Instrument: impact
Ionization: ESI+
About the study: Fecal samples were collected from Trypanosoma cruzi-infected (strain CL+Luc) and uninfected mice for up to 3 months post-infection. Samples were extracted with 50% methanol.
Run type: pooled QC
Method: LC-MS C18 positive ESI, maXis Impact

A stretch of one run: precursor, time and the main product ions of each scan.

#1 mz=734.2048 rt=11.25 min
```
m/z=117.096; abundance=999
m/z=687.137; abundance=986
m/z=453.297; abundance=866
m/z=157.127; abundance=842
m/z=482.318; abundance=815
m/z=505.336; abundance=801
m/z=175.137; abundance=780
m/z=709.471; abundance=760
m/z=447.296; abundance=755
m/z=679.463; abundance=739
m/z=99.086; abundance=711
m/z=621.422; abundance=699
m/z=424.274; abundance=690
m/z=389.253; abundance=684
m/z=419.262; abundance=679
m/z=563.382; abundance=672
m/z=477.307; abundance=652
m/z=467.312; abundance=648
```

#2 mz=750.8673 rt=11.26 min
```
m/z=447.294; abundance=999
m/z=475.309; abundance=895
m/z=409.270; abundance=822
m/z=446.288; abundance=781
m/z=438.290; abundance=761
m/z=504.329; abundance=740
m/z=679.468; abundance=710
m/z=533.345; abundance=694
m/z=621.419; abundance=680
m/z=389.254; abundance=651
m/z=737.501; abundance=644
m/z=467.313; abundance=591
m/z=563.379; abundance=575
m/z=505.334; abundance=557
m/z=496.332; abundance=516
m/z=117.096; abundance=513
m/z=637.412; abundance=489
m/z=417.267; abundance=486
```

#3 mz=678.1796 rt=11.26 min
```
m/z=674.699; abundance=999
m/z=447.295; abundance=903
m/z=674.956; abundance=803
m/z=438.290; abundance=801
m/z=467.313; abundance=735
m/z=505.336; abundance=711
m/z=675.204; abundance=677
m/z=117.096; abundance=607
m/z=563.381; abundance=592
m/z=175.138; abundance=583
m/z=389.254; abundance=559
m/z=496.332; abundance=553
m/z=409.269; abundance=538
m/z=621.420; abundance=390
m/z=233.179; abundance=365
m/z=380.250; abundance=354
m/z=525.354; abundance=300
m/z=157.126; abundance=286
```

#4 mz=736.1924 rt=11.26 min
```
m/z=453.296; abundance=999
m/z=175.138; abundance=936
m/z=117.096; abundance=861
m/z=511.336; abundance=822
m/z=447.296; abundance=818
m/z=438.290; abundance=788
m/z=424.274; abundance=767
m/z=687.137; abundance=747
m/z=525.354; abundance=703
m/z=540.358; abundance=696
m/z=505.338; abundance=689
m/z=482.318; abundance=679
m/z=467.314; abundance=670
m/z=679.461; abundance=665
m/z=496.330; abundance=656
m/z=593.389; abundance=648
m/z=709.474; abundance=648
m/z=686.804; abundance=622
```

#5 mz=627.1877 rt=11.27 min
```
m/z=402.258; abundance=999
m/z=554.876; abundance=846
m/z=496.324; abundance=760
m/z=554.374; abundance=755
m/z=424.277; abundance=745
m/z=526.356; abundance=745
m/z=476.296; abundance=717
m/z=447.293; abundance=693
m/z=547.365; abundance=659
m/z=158.971; abundance=655
m/z=467.318; abundance=655
m/z=226.956; abundance=626
m/z=518.343; abundance=583
m/z=133.090; abundance=573
m/z=534.342; abundance=564
m/z=625.302; abundance=559
m/z=563.386; abundance=550
m/z=489.320; abundance=540
```

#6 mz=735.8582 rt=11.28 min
```
m/z=438.292; abundance=999
m/z=117.096; abundance=871
m/z=467.311; abundance=861
m/z=453.294; abundance=824
m/z=482.316; abundance=789
m/z=424.275; abundance=788
m/z=511.333; abundance=742
m/z=175.137; abundance=710
m/z=679.463; abundance=687
m/z=380.251; abundance=680
m/z=477.307; abundance=668
m/z=447.295; abundance=665
m/z=389.253; abundance=648
m/z=505.334; abundance=621
m/z=419.262; abundance=619
m/z=621.419; abundance=618
m/z=709.467; abundance=581
m/z=395.254; abundance=575
```

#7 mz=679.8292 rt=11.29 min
```
m/z=447.293; abundance=999
m/z=505.337; abundance=810
m/z=117.096; abundance=774
m/z=389.252; abundance=753
m/z=563.376; abundance=693
m/z=621.421; abundance=690
m/z=175.138; abundance=618
m/z=409.270; abundance=546
m/z=467.313; abundance=525
m/z=438.289; abundance=505
m/z=233.177; abundance=503
m/z=496.333; abundance=458
m/z=525.355; abundance=421
m/z=157.108; abundance=343
m/z=380.250; abundance=335
m/z=186.129; abundance=305
m/z=313.202; abundance=295
m/z=115.080; abundance=292
```

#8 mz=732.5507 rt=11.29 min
```
m/z=447.294; abundance=999
m/z=438.289; abundance=815
m/z=467.313; abundance=779
m/z=482.316; abundance=778
m/z=453.296; abundance=752
m/z=175.137; abundance=750
m/z=117.097; abundance=742
m/z=409.271; abundance=705
m/z=424.275; abundance=705
m/z=511.336; abundance=679
m/z=687.141; abundance=626
m/z=505.333; abundance=623
m/z=419.262; abundance=612
m/z=679.462; abundance=608
m/z=477.306; abundance=539
m/z=621.417; abundance=536
m/z=389.255; abundance=525
m/z=233.180; abundance=490
```

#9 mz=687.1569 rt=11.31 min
```
m/z=447.295; abundance=999
m/z=679.464; abundance=995
m/z=438.292; abundance=983
m/z=505.336; abundance=916
m/z=467.312; abundance=839
m/z=389.253; abundance=830
m/z=621.420; abundance=810
m/z=409.271; abundance=805
m/z=496.333; abundance=764
m/z=563.379; abundance=747
m/z=380.249; abundance=643
m/z=117.096; abundance=619
m/z=438.793; abundance=492
m/z=525.355; abundance=478
m/z=175.137; abundance=437
m/z=496.836; abundance=412
m/z=467.814; abundance=405
m/z=409.772; abundance=388
```

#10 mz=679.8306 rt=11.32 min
```
m/z=447.294; abundance=999
m/z=117.096; abundance=776
m/z=505.335; abundance=632
m/z=621.422; abundance=604
m/z=438.290; abundance=588
m/z=389.253; abundance=587
m/z=409.271; abundance=551
m/z=563.378; abundance=538
m/z=175.137; abundance=485
m/z=467.312; abundance=481
m/z=496.333; abundance=410
m/z=525.353; abundance=399
m/z=233.180; abundance=354
m/z=157.127; abundance=346
m/z=380.250; abundance=309
m/z=554.373; abundance=289
m/z=313.202; abundance=281
m/z=467.813; abundance=264
```

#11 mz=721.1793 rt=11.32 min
```
m/z=665.447; abundance=999
m/z=467.313; abundance=923
m/z=505.337; abundance=909
m/z=460.304; abundance=893
m/z=175.137; abundance=886
m/z=431.284; abundance=862
m/z=621.423; abundance=832
m/z=117.096; abundance=818
m/z=380.251; abundance=808
m/z=447.294; abundance=781
m/z=491.326; abundance=752
m/z=99.086; abundance=736
m/z=679.461; abundance=736
m/z=438.296; abundance=732
m/z=402.263; abundance=722
m/z=409.270; abundance=713
m/z=563.381; abundance=703
m/z=489.324; abundance=654
```

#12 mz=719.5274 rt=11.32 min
```
m/z=117.096; abundance=999
m/z=438.292; abundance=993
m/z=491.323; abundance=907
m/z=431.282; abundance=886
m/z=621.422; abundance=886
m/z=433.280; abundance=863
m/z=175.137; abundance=853
m/z=447.295; abundance=830
m/z=665.451; abundance=822
m/z=460.304; abundance=791
m/z=380.249; abundance=786
m/z=115.080; abundance=774
m/z=563.380; abundance=752
m/z=549.363; abundance=729
m/z=186.129; abundance=717
m/z=389.252; abundance=703
m/z=547.362; abundance=700
m/z=716.486; abundance=688
```

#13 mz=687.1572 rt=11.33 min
```
m/z=438.291; abundance=999
m/z=505.336; abundance=986
m/z=447.296; abundance=934
m/z=679.462; abundance=903
m/z=409.270; abundance=901
m/z=467.311; abundance=885
m/z=389.254; abundance=808
m/z=563.378; abundance=763
m/z=496.333; abundance=732
m/z=621.419; abundance=691
m/z=380.248; abundance=612
m/z=117.096; abundance=564
m/z=525.353; abundance=461
m/z=438.793; abundance=410
m/z=554.373; abundance=388
m/z=175.138; abundance=379
m/z=496.835; abundance=374
m/z=685.458; abundance=374
```

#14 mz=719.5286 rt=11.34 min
```
m/z=679.464; abundance=999
m/z=431.283; abundance=843
m/z=117.097; abundance=839
m/z=447.298; abundance=803
m/z=389.254; abundance=766
m/z=505.336; abundance=754
m/z=175.138; abundance=748
m/z=665.445; abundance=688
m/z=438.292; abundance=660
m/z=621.421; abundance=652
m/z=491.322; abundance=627
m/z=489.321; abundance=610
m/z=433.281; abundance=605
m/z=402.263; abundance=604
m/z=409.272; abundance=599
m/z=563.380; abundance=596
m/z=549.361; abundance=594
m/z=460.306; abundance=593
```

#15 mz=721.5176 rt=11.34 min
```
m/z=409.269; abundance=999
m/z=460.305; abundance=861
m/z=438.293; abundance=766
m/z=431.282; abundance=765
m/z=467.311; abundance=755
m/z=489.323; abundance=737
m/z=547.366; abundance=689
m/z=505.337; abundance=659
m/z=679.464; abundance=649
m/z=117.096; abundance=603
m/z=665.445; abundance=598
m/z=447.293; abundance=591
m/z=621.419; abundance=574
m/z=375.239; abundance=569
m/z=563.375; abundance=568
m/z=518.350; abundance=562
m/z=402.266; abundance=561
m/z=525.355; abundance=555
```

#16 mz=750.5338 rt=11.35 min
```
m/z=446.289; abundance=999
m/z=117.097; abundance=951
m/z=563.375; abundance=873
m/z=409.269; abundance=778
m/z=380.249; abundance=743
m/z=438.797; abundance=722
m/z=115.080; abundance=693
m/z=475.307; abundance=681
m/z=389.254; abundance=671
m/z=496.338; abundance=650
m/z=737.503; abundance=627
m/z=438.294; abundance=623
m/z=157.128; abundance=619
m/z=417.268; abundance=603
m/z=467.312; abundance=603
m/z=157.107; abundance=596
m/z=679.461; abundance=596
m/z=621.415; abundance=588
```

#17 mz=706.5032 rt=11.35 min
```
m/z=686.808; abundance=999
m/z=687.141; abundance=994
m/z=687.476; abundance=669
m/z=703.229; abundance=505
m/z=389.254; abundance=483
m/z=703.480; abundance=450
m/z=438.288; abundance=414
m/z=505.338; abundance=385
m/z=447.295; abundance=385
m/z=679.466; abundance=380
m/z=703.730; abundance=351
m/z=496.338; abundance=346
m/z=409.272; abundance=344
m/z=380.249; abundance=329
m/z=467.312; abundance=324
m/z=438.794; abundance=282
m/z=621.423; abundance=281
m/z=563.381; abundance=272
```

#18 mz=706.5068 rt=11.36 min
```
m/z=686.806; abundance=999
m/z=687.139; abundance=925
m/z=447.294; abundance=799
m/z=679.462; abundance=674
m/z=409.271; abundance=669
m/z=438.290; abundance=638
m/z=496.330; abundance=626
m/z=687.472; abundance=624
m/z=703.230; abundance=568
m/z=380.248; abundance=560
m/z=563.375; abundance=535
m/z=703.477; abundance=530
m/z=621.417; abundance=523
m/z=389.255; abundance=509
m/z=467.313; abundance=468
m/z=505.339; abundance=428
m/z=117.097; abundance=411
m/z=525.352; abundance=402
```

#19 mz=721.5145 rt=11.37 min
```
m/z=117.097; abundance=999
m/z=438.291; abundance=948
m/z=447.292; abundance=918
m/z=402.263; abundance=889
m/z=489.324; abundance=869
m/z=467.313; abundance=860
m/z=491.322; abundance=838
m/z=433.279; abundance=784
m/z=460.305; abundance=784
m/z=505.337; abundance=748
m/z=496.335; abundance=737
m/z=409.269; abundance=725
m/z=380.251; abundance=717
m/z=175.137; abundance=716
m/z=665.440; abundance=712
m/z=431.281; abundance=696
m/z=679.462; abundance=691
m/z=621.420; abundance=675
```

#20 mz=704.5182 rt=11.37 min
```
m/z=701.814; abundance=999
m/z=701.479; abundance=793
m/z=702.147; abundance=620
m/z=438.293; abundance=512
m/z=447.296; abundance=501
m/z=467.310; abundance=490
m/z=505.336; abundance=488
m/z=679.464; abundance=488
m/z=621.417; abundance=484
m/z=702.976; abundance=463
m/z=563.381; abundance=427
m/z=389.253; abundance=402
m/z=702.483; abundance=400
m/z=175.137; abundance=393
m/z=496.332; abundance=378
m/z=554.373; abundance=370
m/z=686.804; abundance=360
m/z=117.097; abundance=336
```

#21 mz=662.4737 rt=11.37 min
```
m/z=453.295; abundance=999
m/z=117.096; abundance=848
m/z=424.277; abundance=788
m/z=490.309; abundance=750
m/z=659.442; abundance=738
m/z=439.281; abundance=699
m/z=570.374; abundance=697
m/z=447.285; abundance=671
m/z=533.351; abundance=671
m/z=87.050; abundance=662
m/z=446.292; abundance=659
m/z=388.251; abundance=646
m/z=431.269; abundance=639
m/z=555.362; abundance=611
m/z=81.037; abundance=596
m/z=425.265; abundance=586
m/z=461.289; abundance=580
m/z=504.331; abundance=580
```

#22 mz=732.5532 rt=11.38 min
```
m/z=706.486; abundance=999
m/z=117.096; abundance=656
m/z=438.289; abundance=558
m/z=706.821; abundance=520
m/z=424.273; abundance=504
m/z=175.138; abundance=469
m/z=447.294; abundance=458
m/z=233.177; abundance=436
m/z=709.474; abundance=389
m/z=395.253; abundance=382
m/z=505.338; abundance=382
m/z=419.264; abundance=379
m/z=511.335; abundance=377
m/z=679.465; abundance=377
m/z=380.249; abundance=376
m/z=706.153; abundance=369
m/z=540.355; abundance=363
m/z=563.376; abundance=358
```

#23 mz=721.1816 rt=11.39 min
```
m/z=431.282; abundance=999
m/z=438.290; abundance=933
m/z=409.271; abundance=872
m/z=518.343; abundance=864
m/z=467.310; abundance=849
m/z=447.296; abundance=841
m/z=433.279; abundance=838
m/z=489.323; abundance=834
m/z=117.096; abundance=831
m/z=505.334; abundance=802
m/z=460.304; abundance=779
m/z=679.461; abundance=719
m/z=563.379; abundance=708
m/z=373.240; abundance=707
m/z=402.262; abundance=706
m/z=665.443; abundance=688
m/z=607.403; abundance=681
m/z=389.254; abundance=663
```

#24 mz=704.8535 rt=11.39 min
```
m/z=447.296; abundance=999
m/z=679.460; abundance=988
m/z=438.291; abundance=952
m/z=117.096; abundance=948
m/z=409.272; abundance=821
m/z=701.818; abundance=821
m/z=621.421; abundance=818
m/z=496.332; abundance=751
m/z=505.335; abundance=732
m/z=389.252; abundance=728
m/z=467.313; abundance=722
m/z=563.378; abundance=714
m/z=703.225; abundance=675
m/z=380.248; abundance=594
m/z=175.138; abundance=580
m/z=702.976; abundance=559
m/z=87.050; abundance=519
m/z=702.151; abundance=513
```

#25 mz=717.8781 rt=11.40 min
```
m/z=460.304; abundance=999
m/z=117.096; abundance=891
m/z=431.278; abundance=888
m/z=467.310; abundance=860
m/z=402.261; abundance=813
m/z=438.291; abundance=806
m/z=433.278; abundance=738
m/z=489.325; abundance=738
m/z=679.460; abundance=716
m/z=409.270; abundance=691
m/z=491.321; abundance=653
m/z=496.332; abundance=650
m/z=518.346; abundance=650
m/z=447.294; abundance=634
m/z=175.137; abundance=610
m/z=665.444; abundance=609
m/z=375.238; abundance=596
m/z=621.419; abundance=587
```

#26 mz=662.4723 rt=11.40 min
```
m/z=99.086; abundance=999
m/z=512.334; abundance=848
m/z=117.096; abundance=832
m/z=475.309; abundance=719
m/z=175.138; abundance=687
m/z=424.268; abundance=681
m/z=511.344; abundance=655
m/z=621.408; abundance=655
m/z=446.288; abundance=626
m/z=534.342; abundance=620
m/z=447.293; abundance=591
m/z=157.128; abundance=578
m/z=468.304; abundance=572
m/z=533.350; abundance=572
m/z=525.346; abundance=562
m/z=505.325; abundance=559
m/z=438.288; abundance=543
m/z=482.314; abundance=517
```

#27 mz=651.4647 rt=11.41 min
```
m/z=175.139; abundance=999
m/z=117.096; abundance=876
m/z=649.435; abundance=841
m/z=475.310; abundance=753
m/z=511.343; abundance=707
m/z=432.272; abundance=701
m/z=438.291; abundance=680
m/z=504.836; abundance=678
m/z=584.393; abundance=674
m/z=497.825; abundance=645
m/z=548.355; abundance=639
m/z=388.248; abundance=613
m/z=133.091; abundance=610
m/z=467.314; abundance=607
m/z=157.128; abundance=602
m/z=519.333; abundance=602
m/z=648.436; abundance=602
m/z=468.300; abundance=590
```

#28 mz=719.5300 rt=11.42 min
```
m/z=117.096; abundance=999
m/z=431.283; abundance=942
m/z=389.253; abundance=842
m/z=489.323; abundance=807
m/z=438.292; abundance=794
m/z=402.265; abundance=787
m/z=679.459; abundance=759
m/z=175.138; abundance=737
m/z=447.297; abundance=730
m/z=621.422; abundance=702
m/z=491.321; abundance=693
m/z=549.364; abundance=631
m/z=373.240; abundance=625
m/z=547.365; abundance=618
m/z=505.337; abundance=616
m/z=563.380; abundance=610
m/z=460.305; abundance=608
m/z=433.277; abundance=597
```

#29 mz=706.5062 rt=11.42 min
```
m/z=438.291; abundance=999
m/z=467.311; abundance=953
m/z=447.294; abundance=905
m/z=621.421; abundance=848
m/z=679.462; abundance=835
m/z=409.270; abundance=801
m/z=505.336; abundance=787
m/z=496.335; abundance=767
m/z=563.380; abundance=715
m/z=389.253; abundance=682
m/z=380.249; abundance=642
m/z=117.096; abundance=616
m/z=525.353; abundance=604
m/z=703.476; abundance=472
m/z=467.815; abundance=416
m/z=175.137; abundance=413
m/z=186.130; abundance=411
m/z=554.374; abundance=406
```

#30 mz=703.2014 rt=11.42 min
```
m/z=447.295; abundance=999
m/z=679.461; abundance=939
m/z=438.291; abundance=904
m/z=467.310; abundance=902
m/z=389.254; abundance=824
m/z=563.380; abundance=768
m/z=409.271; abundance=743
m/z=621.420; abundance=741
m/z=505.335; abundance=681
m/z=496.333; abundance=670
m/z=117.096; abundance=668
m/z=380.252; abundance=574
m/z=525.351; abundance=561
m/z=175.138; abundance=525
m/z=409.773; abundance=457
m/z=233.179; abundance=437
m/z=186.128; abundance=434
m/z=554.375; abundance=424
```
